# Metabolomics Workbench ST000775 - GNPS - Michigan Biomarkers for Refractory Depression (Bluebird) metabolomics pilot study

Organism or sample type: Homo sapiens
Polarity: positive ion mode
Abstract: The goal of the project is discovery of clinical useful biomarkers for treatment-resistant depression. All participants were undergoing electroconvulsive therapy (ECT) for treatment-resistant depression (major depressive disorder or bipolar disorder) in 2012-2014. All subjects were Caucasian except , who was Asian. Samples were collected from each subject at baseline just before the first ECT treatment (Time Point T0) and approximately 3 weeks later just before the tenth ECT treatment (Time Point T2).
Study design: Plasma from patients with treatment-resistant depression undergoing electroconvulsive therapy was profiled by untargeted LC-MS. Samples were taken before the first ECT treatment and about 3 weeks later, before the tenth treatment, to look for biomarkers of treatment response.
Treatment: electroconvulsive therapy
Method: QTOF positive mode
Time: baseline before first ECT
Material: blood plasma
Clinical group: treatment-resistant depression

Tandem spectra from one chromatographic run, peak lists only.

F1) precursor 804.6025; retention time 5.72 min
```text
787.5342;28
222.1844;7
221.1809;36
220.1783;80
219.1746;80
184.0737;100
```

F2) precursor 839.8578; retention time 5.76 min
```text
822.5389;1
782.0183;1
781.5547;100
781.4572;1
780.5618;6
780.5240;3
579.5372;19
185.0789;2
184.0740;10
```

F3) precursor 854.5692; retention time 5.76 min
```text
854.5682;100
851.8315;1
837.5495;2
577.5193;22
184.0737;15
```

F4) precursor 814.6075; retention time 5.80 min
```text
756.5524;100
755.4639;2
631.4654;3
184.0730;13
```

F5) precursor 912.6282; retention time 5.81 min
```text
912.6387;22
854.5720;100
852.5612;5
852.4712;3
852.4300;4
808.5369;4
725.5460;4
718.6199;5
718.5839;9
718.5519;14
718.5164;10
717.6017;2
669.4928;5
669.4669;4
652.5596;11
652.5250;8
635.5148;3
184.0725;19
```

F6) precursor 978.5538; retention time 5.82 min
```text
978.5577;69
918.5682;1
784.6194;3
784.5895;6
784.5637;11
353.0557;2
195.0350;100
184.0736;2
134.9823;1
116.9670;3
```

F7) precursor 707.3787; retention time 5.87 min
```text
705.5881;4
705.3153;6
704.5579;5
703.5789;5
689.5831;3
651.5266;3
651.4827;3
188.0865;3
187.0811;19
186.0779;60
185.0774;53
184.0734;100
```

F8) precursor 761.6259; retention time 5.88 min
```text
761.6269;13
703.5740;100
685.5647;1
184.0738;32
```

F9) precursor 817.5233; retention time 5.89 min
```text
806.5305;1
800.5056;3
759.5605;100
759.4889;1
758.5822;2
758.5534;16
744.4543;14
632.3459;1
583.5373;3
519.2632;4
459.1943;4
235.1744;1
219.1730;40
203.1421;1
186.0774;2
185.0773;5
184.0719;21
179.1057;9
```

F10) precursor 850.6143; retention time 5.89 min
```text
821.0444;2
792.6517;1
792.5554;100
184.0722;17
```

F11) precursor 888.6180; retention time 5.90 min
```text
888.6168;15
830.5662;100
628.5382;18
627.5395;2
184.0730;11
```

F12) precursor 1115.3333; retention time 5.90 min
```text
1115.3395;100
1085.3750;3
1085.3145;4
865.5431;5
802.5369;20
726.6053;9
726.5605;28
726.5084;2
725.5604;94
703.5905;7
703.5557;5
667.4870;4
666.5164;7
666.4730;23
543.5143;2
543.4880;4
542.5191;2
542.4679;4
```

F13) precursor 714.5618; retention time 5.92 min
```text
704.5901;7
704.5553;1
703.6496;1
703.5717;100
685.5512;1
667.4968;3
667.4672;1
666.4865;43
573.5231;2
573.4872;5
542.4914;18
520.5038;1
502.4945;3
185.0778;2
184.0742;42
124.9983;1
86.1005;1
```

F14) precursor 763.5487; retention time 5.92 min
```text
763.5525;9
733.5525;2
705.5771;100
704.6142;3
704.5745;10
704.5397;1
703.5799;6
703.3453;1
687.5796;3
666.4966;1
666.4683;1
622.4843;1
542.4828;2
186.0782;2
185.0757;6
184.0743;23
```

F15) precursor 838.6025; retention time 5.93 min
```text
838.6006;18
780.5532;100
184.0741;12
```

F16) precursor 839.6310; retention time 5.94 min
```text
781.5576;100
780.5529;7
185.0766;2
184.0736;12
```

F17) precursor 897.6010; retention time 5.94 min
```text
897.6002;21
703.5742;100
184.0741;21
```

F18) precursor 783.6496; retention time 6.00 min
```text
781.0653;17
600.5090;2
521.3438;4
520.3395;2
503.3317;2
502.3297;2
185.0765;39
184.9630;4
184.0741;100
166.0634;1
125.0006;8
86.0981;3
```

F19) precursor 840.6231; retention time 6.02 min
```text
840.6177;14
782.5667;100
780.0663;1
184.0740;13
```

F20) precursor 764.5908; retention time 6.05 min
```text
725.5670;1
706.5372;69
623.5020;100
337.2729;9
184.0732;26
```

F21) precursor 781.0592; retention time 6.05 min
```text
781.0640;4
779.5330;3
779.0522;2
778.5240;5
757.5894;2
756.5718;2
756.5408;2
752.5627;3
725.5407;1
721.4870;2
721.4684;3
597.4761;4
596.4751;2
595.4850;2
185.0757;6
184.0737;100
124.9993;2
86.0979;2
```

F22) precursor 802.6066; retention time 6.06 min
```text
799.9736;1
785.5465;2
785.5039;1
782.5742;1
744.5532;100
743.4601;15
619.4698;12
503.3254;1
220.1794;6
219.1745;12
184.0729;20
```

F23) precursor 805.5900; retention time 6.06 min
```text
802.9717;3
746.4802;100
745.4731;9
622.4894;79
621.4855;13
600.5052;20
184.0731;15
146.9814;9
```

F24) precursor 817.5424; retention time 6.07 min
```text
817.5545;100
814.9650;1
806.5792;1
805.5490;2
804.5472;6
764.4568;1
759.5674;11
758.5571;2
758.4848;9
730.5851;2
634.4896;12
633.4680;1
628.5504;2
612.5251;1
502.3220;1
470.2343;1
219.1733;2
184.0732;7
```

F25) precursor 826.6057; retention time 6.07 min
```text
808.5787;3
808.4852;11
806.5375;4
782.5800;4
768.5496;100
767.5469;6
767.4567;26
766.0857;3
756.6053;2
751.5690;3
739.4435;4
643.5009;4
643.4641;7
643.4517;2
627.5350;24
627.5057;5
599.4953;3
184.0738;51
```

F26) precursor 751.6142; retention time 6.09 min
```text
749.1633;3
692.4982;100
568.5060;66
546.5239;2
528.5149;2
146.9822;3
86.0982;1
```

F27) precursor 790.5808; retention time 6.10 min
```text
790.5829;47
752.5727;2
751.5706;4
732.5524;100
731.4671;2
692.5051;2
649.5245;3
607.4698;1
568.5062;2
404.3862;15
369.3520;39
184.0737;20
```

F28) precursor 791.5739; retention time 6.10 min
```text
754.5380;5
753.5894;1
752.5716;2
733.5573;100
732.5530;9
695.4700;1
650.5283;2
405.3932;6
404.3885;6
370.3564;22
369.3512;23
185.0773;2
184.0732;17
```

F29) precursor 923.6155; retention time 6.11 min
```text
923.6160;32
863.4980;2
807.5574;1
806.5996;3
729.5869;100
184.0738;19
```

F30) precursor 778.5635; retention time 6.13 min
```text
769.4792;14
751.5946;13
751.5636;12
733.5533;81
732.5781;25
732.5481;98
728.5844;21
728.5447;17
727.5745;76
719.4553;100
668.4986;22
646.4772;14
645.4736;17
623.4968;20
595.4728;68
573.4907;12
185.0807;12
184.0737;94
```
